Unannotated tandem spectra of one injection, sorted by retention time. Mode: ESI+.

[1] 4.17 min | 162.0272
40.0295 12
42.0351 12
43.0175 12
46.9933 25
57.0330 25
58.9972 50
70.0302 100
86.9931 25
88.0238 25
119.0423 25

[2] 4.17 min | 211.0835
56.9651 100
59.0512 9
63.0276 4
67.9860 4
83.9773 13
100.9955 13
108.0185 13
110.9817 9
124.0466 21
170.0563 9

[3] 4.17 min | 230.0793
54.9864 8
56.9651 13
70.0655 5
71.0701 6
71.9519 3
98.9789 100
108.0156 5
140.0398 5
153.0254 6
170.0490 5

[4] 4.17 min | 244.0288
55.0166 15
68.0521 15
82.9988 59
98.9789 59
101.0096 100
111.0054 59
112.0562 74
112.9297 30
118.0905 30
143.0595 30

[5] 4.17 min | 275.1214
42.0278 12
98.9789 62
102.9739 37
140.0498 25
155.0364 37
157.0447 25
158.0414 25
174.0695 25
215.1024 25
217.1105 100

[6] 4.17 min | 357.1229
91.9968 50
98.9831 50
120.0873 50
143.9888 50
183.9915 50
186.9831 100
198.9786 50
199.9810 50
256.0269 100
256.9700 100

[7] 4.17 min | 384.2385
86.1001 100
87.0455 60
89.0605 100
103.0438 60
108.0053 20
108.9905 20
132.1061 100
133.0916 40
204.0398 60
207.1369 60

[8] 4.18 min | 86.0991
41.0389 100
42.0361 14
43.0564 21
44.0506 52
46.9732 6
48.9941 6
56.0462 7
62.0198 7
69.0751 14
86.1016 14

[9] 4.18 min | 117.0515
43.0296 16
44.9789 12
46.9944 16
48.9980 8
54.0350 23
62.0077 8
73.9954 12
89.0210 40
102.0279 100
117.0500 12

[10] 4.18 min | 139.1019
42.0324 4
43.0186 4
54.0340 13
56.9653 100
67.0347 9
81.0479 93
95.0262 9
97.9931 9
102.0251 9
122.0747 9

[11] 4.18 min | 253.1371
56.9653 100
60.0447 67
89.0594 100
123.1220 67
125.0522 67
142.0597 67
153.0501 100
170.0549 100
171.0607 67
190.0632 67

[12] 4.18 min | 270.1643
45.0345 100
59.0503 12
87.0444 30
89.0621 94
103.0440 81
120.0860 12
121.0907 18
131.0762 12
133.0871 24
137.0461 12

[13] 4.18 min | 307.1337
121.0861 5
122.0732 100
130.0694 5
144.0516 66
158.0912 9
164.0842 89
174.0440 15
175.0484 16
197.1989 5
225.0176 12

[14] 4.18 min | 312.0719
61.9446 10
98.9764 21
122.0747 21
124.0484 10
137.0626 10
140.0401 16
164.0842 16
170.0512 100
188.0690 16
198.9850 64

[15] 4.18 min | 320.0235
56.9642 33
82.0008 33
84.0291 33
151.0762 67
159.0061 100
170.0641 100
171.0037 67
172.0068 67
242.9451 67
274.9995 67

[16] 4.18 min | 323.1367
59.0600 10
60.9213 5
86.0312 5
98.9778 35
104.9962 5
115.9835 5
118.9138 5
140.0036 5
239.9752 10
240.9930 100

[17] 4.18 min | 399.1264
59.0600 20
172.9462 20
231.1791 20
240.9951 30
254.9605 20
256.9797 50
286.0360 50
339.0894 20
358.1379 20
399.1262 100

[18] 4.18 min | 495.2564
120.0814 13
133.1763 4
175.1321 9
226.1173 9
305.1729 17
322.2016 9
391.1032 9
453.2337 9
477.3686 9
495.2595 100

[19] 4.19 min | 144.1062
43.0204 25
43.9555 50
58.9823 75
74.0619 100
75.9460 50
84.0845 100
102.0592 75
102.9727 75
115.0591 50
144.1073 75

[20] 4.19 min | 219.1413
42.0361 10
44.0506 10
60.0480 15
69.0704 15
72.0845 15
86.0964 69
98.9778 100
102.9699 15
131.0682 15
146.0658 15

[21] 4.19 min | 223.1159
59.0611 19
91.0546 66
95.0495 30
98.9792 54
99.9800 13
107.0540 10
119.0503 77
123.0440 71
136.0821 100
147.0475 14

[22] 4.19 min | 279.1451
41.0407 3
57.0693 13
65.0407 2
70.0680 2
98.9764 11
116.0698 7
120.0830 2
136.0788 18
149.0259 100
201.0481 19

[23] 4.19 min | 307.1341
61.9015 3
122.0732 100
144.0533 70
149.0259 12
158.0860 4
164.0842 94
174.0458 6
175.0466 6
201.0541 4
225.0197 7

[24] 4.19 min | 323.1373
59.0600 11
98.9792 43
105.0020 11
122.0716 22
144.0499 16
164.0842 16
176.0036 11
210.0420 11
240.9951 100
259.0203 11

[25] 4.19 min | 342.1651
59.0621 13
98.9778 13
152.0641 19
153.0257 28
170.0567 100
188.0613 10
240.9973 47
283.1483 10
284.1258 22
301.1549 96

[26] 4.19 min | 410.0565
149.0327 7
152.0624 7
170.0549 7
204.0383 27
214.9587 18
252.0628 18
301.1647 11
328.0527 100
369.1199 14
410.0573 11

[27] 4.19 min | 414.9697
157.1033 16
185.1050 16
204.0523 16
238.0068 16
243.0503 24
244.0285 24
245.0240 16
256.9706 100
270.0624 24
328.0604 40

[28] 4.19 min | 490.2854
40.0056 13
127.0910 27
155.0840 100
226.1638 27
229.1664 27
254.1645 83
256.9752 27
297.2169 27
325.2029 40
490.2898 54

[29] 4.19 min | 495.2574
69.0436 6
80.0187 6
120.0814 24
175.1284 12
305.1826 18
346.1573 12
373.0861 12
391.1004 18
490.2929 12
495.2533 100

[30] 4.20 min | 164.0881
40.9875 100
48.0542 86
53.0007 100
59.0005 100
82.0160 100
88.9638 100
122.0823 100
130.8879 100
136.9818 100
143.9418 100

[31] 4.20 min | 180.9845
54.9864 7
71.9544 3
98.9776 100

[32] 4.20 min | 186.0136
54.9864 6
56.9663 4
68.0510 4
71.9556 9
84.0496 4
84.9953 8
96.0467 4
98.9776 100
113.0060 5
114.0617 4

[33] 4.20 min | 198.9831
43.0545 4
54.9875 9
56.9641 9
57.9356 4
82.9976 9
85.9399 9
98.9790 100
99.9799 13
126.9704 13
144.9603 13

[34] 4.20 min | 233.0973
54.9854 23
56.9641 11
58.0651 11
58.9379 11
60.0817 23
71.9449 11
85.0264 77
86.0324 100
97.0811 11
98.9790 56

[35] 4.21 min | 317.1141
60.0817 15
98.9748 100
102.9569 15
113.9896 59
129.8321 15
154.9386 29
158.0221 29
186.0084 73
214.9584 29
256.9681 44

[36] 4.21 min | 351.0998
56.9673 20
83.9800 20
86.0741 20
98.9762 80
102.9583 20
158.0133 60
186.0218 40
204.0380 40
256.9771 100
274.9851 40

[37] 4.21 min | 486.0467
41.9058 16
59.0902 16
77.9032 16
101.9980 16
110.9478 16
213.8924 31
312.9276 31
328.0447 100
355.0484 62
414.1364 31

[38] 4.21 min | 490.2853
70.0549 33
88.0199 67
129.1109 67
132.1127 67
155.0874 67
176.0742 67
254.1620 67
328.0498 67
430.1877 67
490.2923 100

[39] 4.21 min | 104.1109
44.0515 35
45.0363 33
58.0672 74
59.0750 6
60.0828 100
104.1109 9

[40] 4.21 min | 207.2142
58.0672 14
60.0828 18
104.1095 100

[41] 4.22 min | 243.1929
60.0817 4
104.1095 100

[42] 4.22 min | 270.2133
60.0839 2
104.1095 100

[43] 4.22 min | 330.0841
56.9694 4
86.0976 13
90.8695 4
98.0626 4
98.9874 6
104.1095 100
170.0547 15
179.0593 4
184.9480 4
198.9828 4

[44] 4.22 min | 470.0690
170.0565 28
226.0155 28
256.0250 42
272.0125 28
328.0472 28
339.0942 42
357.1143 100
375.1080 28
383.8355 28
413.6618 42

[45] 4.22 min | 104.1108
44.0514 35
45.0372 41
58.0682 70
59.0749 6
60.0838 100
104.1107 9

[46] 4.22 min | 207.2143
58.0661 15
60.0827 20
104.1093 100

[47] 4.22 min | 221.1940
60.0827 4
104.1107 100

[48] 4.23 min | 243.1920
60.0816 5
104.1107 100

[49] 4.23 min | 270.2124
60.0816 3
104.1093 100

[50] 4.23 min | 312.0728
56.9662 9
72.9616 5
86.0988 5
98.9761 11
104.1122 18
108.0155 5
170.0544 100
188.0627 9
198.9825 13
230.0836 6

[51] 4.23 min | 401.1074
104.1064 36
132.1012 36
137.0490 36
170.0544 72
270.0640 36
286.0518 36
301.7763 36
302.1597 36
341.1464 54
383.1497 100

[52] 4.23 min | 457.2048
104.1093 100
119.9995 2
276.0975 2
286.0280 2
397.1369 2
399.1278 7

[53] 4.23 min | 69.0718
41.0433 100
41.4494 50
44.7707 50
46.0310 43
47.7235 50
49.0786 43
51.0152 43
53.0037 50
53.4579 50
61.0353 50

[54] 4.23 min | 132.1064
41.0397 52
42.0351 2
43.0553 3
44.0505 100
45.0344 4
56.0502 7
57.0585 15
58.0672 4
69.0714 67
86.0988 69

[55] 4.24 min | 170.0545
44.0505 11
55.0572 2
56.0502 11
57.0606 11
58.0650 4
69.0714 80
70.0666 2
83.9734 2
86.1001 100

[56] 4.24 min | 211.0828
55.9819 9
56.9662 100
71.9543 9
82.9809 13
83.9760 22
108.0141 37
122.0325 13
124.0465 13
140.0414 13
170.0563 13

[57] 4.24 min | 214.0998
44.0486 20
56.9651 13
69.0714 33
77.0372 13
83.0014 100
86.0975 63
100.0247 13
111.0053 99
135.0622 13
168.0955 47

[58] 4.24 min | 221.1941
60.0816 4
104.1107 100

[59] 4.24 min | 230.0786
56.9662 3
60.0816 6
98.9775 51
104.1107 100

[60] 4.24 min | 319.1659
56.9662 24
86.0962 18
98.9803 69
140.0397 12
142.0191 12
143.0409 12
153.0288 18
170.0563 100
188.0646 12
301.1614 18

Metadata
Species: Homo sapiens
Mass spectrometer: ABI Sciex 6600 TripleTOF
Preparation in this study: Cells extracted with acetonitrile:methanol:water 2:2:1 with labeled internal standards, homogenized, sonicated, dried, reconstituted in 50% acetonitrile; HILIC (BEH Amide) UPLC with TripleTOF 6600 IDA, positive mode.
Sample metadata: genotype: YEATS7 knockdown; strain: MCF-7; material: breast cancer cells; chromatography: Reversed phase; ACQUITY UPLC BEH Amide (100 x 2.1mm,1.7um)
Title: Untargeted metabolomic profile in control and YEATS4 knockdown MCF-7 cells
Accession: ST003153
